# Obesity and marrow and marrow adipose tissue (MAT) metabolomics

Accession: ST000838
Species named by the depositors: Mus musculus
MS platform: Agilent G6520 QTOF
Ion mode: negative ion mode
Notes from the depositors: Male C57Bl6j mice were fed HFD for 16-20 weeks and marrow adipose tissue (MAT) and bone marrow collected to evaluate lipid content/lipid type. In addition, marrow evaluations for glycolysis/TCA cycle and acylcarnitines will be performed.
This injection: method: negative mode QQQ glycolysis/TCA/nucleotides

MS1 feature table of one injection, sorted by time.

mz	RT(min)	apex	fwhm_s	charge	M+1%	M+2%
621.321	1.29	2.0e3	19	1	44	44
572.482	1.50	5.5e3	5	1	39	44
168.989	1.50	2.0e3	6	-	-	-
281.249	1.52	4.1e3	6	1	21	-
279.234	1.52	3.7e3	4	-	-	-
585.345	1.52	3.3e3	21	1	42	-
429.375	1.52	3.1e3	4	-	-	-
445.371	1.52	2.6e3	5	-	-	-
868.595	1.59	1.8e3	8	-	-	-
840.571	1.60	6.3e3	9	1	53	-
699.496	1.60	2.6e3	8	1	41	-
726.514	1.60	1.9e3	8	-	-	-
846.590	1.60	1.8e3	9	1	52	-
864.575	1.60	1.6e3	8	1	55	-
788.544	1.60	1.6e3	8	1	57	88
721.483	1.60	1.6e3	9	1	53	-
756.552	1.62	3.2e3	8	-	-	-
698.488	1.62	3.0e3	9	-	-	-
464.281	1.67	2.7e3	16	-	-	-
606.343	1.67	1.9e3	10	-	-	-
431.217	1.67	1.9e3	14	-	-	-
460.253	1.67	1.5e3	13	-	-	-
542.329	1.68	2.5e3	18	-	-	-
461.269	1.70	3.7e3	30	1	43	-
249.036	1.70	3.2e3	11	-	-	-
529.293	1.70	2.8e3	30	-	-	-
493.219	1.70	1.8e3	13	-	-	-
590.276	1.72	1.7e3	13	-	-	-
208.935	1.73	3.9e3	8	-	-	-
232.925	1.73	2.3e3	7	-	-	-
488.278	1.73	1.9e3	10	-	-	-
517.272	1.73	1.9e3	5	-	-	-
614.285	1.73	1.6e3	9	-	-	-
286.912	1.73	1.5e3	6	-	-	-
487.284	1.75	3.7e3	17	-	-	-
588.263	1.77	2.9e3	15	1	36	-
826.458	1.77	1.7e3	7	1	45	-
491.247	1.78	2.3e3	14	-	-	-
489.275	1.78	2.3e3	20	-	-	-
546.310	1.78	2.2e3	30	-	-	-
